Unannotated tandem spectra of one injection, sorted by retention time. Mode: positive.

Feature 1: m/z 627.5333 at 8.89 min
mz,intensity
610.2192,100
611.1927,54
609.2782,34
290.0551,30
582.2456,27
377.1763,24
608.2505,24
311.1280,19
378.2608,18
522.2112,18
338.1794,15
272.0745,13
310.1680,12
583.2544,10
356.2102,8
209.2238,8
273.0403,7
585.2099,7
288.0970,7
599.2130,6
469.1717,6
483.1710,6
592.1469,5
339.1070,5
498.3536,5
268.0386,5
184.9833,4
357.1172,4

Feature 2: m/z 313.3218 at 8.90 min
mz,intensity
267.1714,100
295.1931,92
257.1059,65
215.0611,53
253.1256,51
197.1232,48
211.1379,33
243.0600,33
241.1991,33
199.1045,30
229.0922,29
159.0858,29
183.1381,27
171.0844,25
239.1137,24
185.1629,24
225.0979,20
268.1660,19
145.0526,19
173.1373,19
277.2053,18
187.0949,18
296.1693,18
147.0849,17
201.0971,17
251.1307,16
285.1188,16
213.0815,15

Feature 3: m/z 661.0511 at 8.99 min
mz,intensity
313.1545,100
314.2023,14
642.2657,14
267.1274,13
295.2153,12
331.2066,11
643.2112,7
197.0136,7
227.1436,7
211.1219,7
277.1447,5
329.2503,5
625.3698,5
229.0987,4
626.2792,3
231.1393,3

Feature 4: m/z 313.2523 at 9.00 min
mz,intensity
295.1472,100
267.1367,82
227.2036,67
229.1536,45
257.0787,39
239.1331,35
253.1314,34
197.1072,30
228.1686,29
225.1423,28
296.1709,28
211.1195,27
277.1252,27
243.0789,24
215.1841,23
173.1313,22
268.1047,22
159.1224,21
187.1096,20
217.1237,19
185.1280,18
241.0833,18
265.1398,18
293.1138,17
199.0831,17
171.0428,16
201.0954,16
285.1524,16

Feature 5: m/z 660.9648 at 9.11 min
mz,intensity
643.2187,100
642.1801,65
313.1783,53
644.2000,50
641.2405,38
331.1940,11
267.1353,8
623.1824,8
625.2086,8
626.2784,7
330.0918,6
336.1130,6
642.4546,5
624.2195,5
329.1234,5
634.2411,5
615.2637,5
532.1266,4
549.2472,4
617.2997,4
197.0811,4
227.1383,4
577.1875,4
296.1495,3
338.1221,3
311.2343,3
627.3558,3
601.1085,3

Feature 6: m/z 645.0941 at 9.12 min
mz,intensity
627.2347,100
625.2611,57
626.2675,34
628.2181,31
599.3049,9
288.0776,8
338.1692,7
290.0836,6
615.2224,6
643.2642,6
306.0226,5
494.2465,4

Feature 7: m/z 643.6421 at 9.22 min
mz,intensity
625.2258,100
599.2794,35
626.2435,31
287.9897,13
600.2653,10
306.0757,9
627.2903,9
338.1689,7
494.3176,7
289.0564,6
598.2224,5
482.2557,5
483.2887,4
425.2271,4
356.1903,4
270.0700,3
226.2546,3
615.2949,3

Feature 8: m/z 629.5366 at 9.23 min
mz,intensity
611.2880,100
612.2649,89
292.0613,41
613.2502,30
524.2600,30
338.1511,27
275.0261,25
209.0949,20
496.2894,18
542.2739,13
356.1748,12
316.0713,12
425.1526,10
273.7706,9
274.0144,9
585.2653,8
498.1861,8
293.1850,7
541.7098,7
512.0851,7
602.1211,7
275.9991,7
257.0422,6
601.4075,6
280.1282,6
454.2406,6
494.1501,5
339.0682,5

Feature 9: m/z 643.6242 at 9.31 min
mz,intensity
625.2446,100
626.2399,36
599.2472,33
313.1751,16
306.0457,13
288.0082,11
600.2987,11
627.2606,9
494.2405,8
482.2789,5
425.1834,5
538.2175,4
289.0405,3

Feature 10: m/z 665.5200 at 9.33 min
mz,intensity
534.2263,100
516.2556,48
535.2553,42
621.2421,23
328.0245,14
517.2960,12
443.1869,12
360.1248,11
560.2281,11
647.2222,11
504.1980,10
437.2304,8
536.2552,8
196.9982,8
334.9963,6
332.2031,5
648.1830,5
561.1832,4
505.2889,4
622.1780,4
520.2955,3
637.2202,3

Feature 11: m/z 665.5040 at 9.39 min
mz,intensity
534.2623,100
535.2134,30
516.2578,27
621.2358,19
360.1790,13
560.1962,11
647.2393,10
517.2769,10
328.0864,8
443.2444,8
504.2456,7
361.2702,6
335.0220,6
437.2553,6
196.9996,5
520.1322,4
637.1251,4
536.1240,4
284.0743,4
622.1801,4
648.1851,3
561.2145,3

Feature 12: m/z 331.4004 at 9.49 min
mz,intensity
313.1566,100
314.1531,25
267.1462,17
295.1848,16
227.1550,12
225.1625,4
268.1735,4
228.1437,4
296.2012,3
239.1274,3
277.1741,3

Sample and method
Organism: Fungi
Instrument: amaZon X
Preparation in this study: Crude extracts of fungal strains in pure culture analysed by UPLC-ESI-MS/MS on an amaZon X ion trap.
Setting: root endosphere isolate
Method: UPLC-ESI-MS/MS, amaZon X
Material: crude extract of pure fungal culture
Data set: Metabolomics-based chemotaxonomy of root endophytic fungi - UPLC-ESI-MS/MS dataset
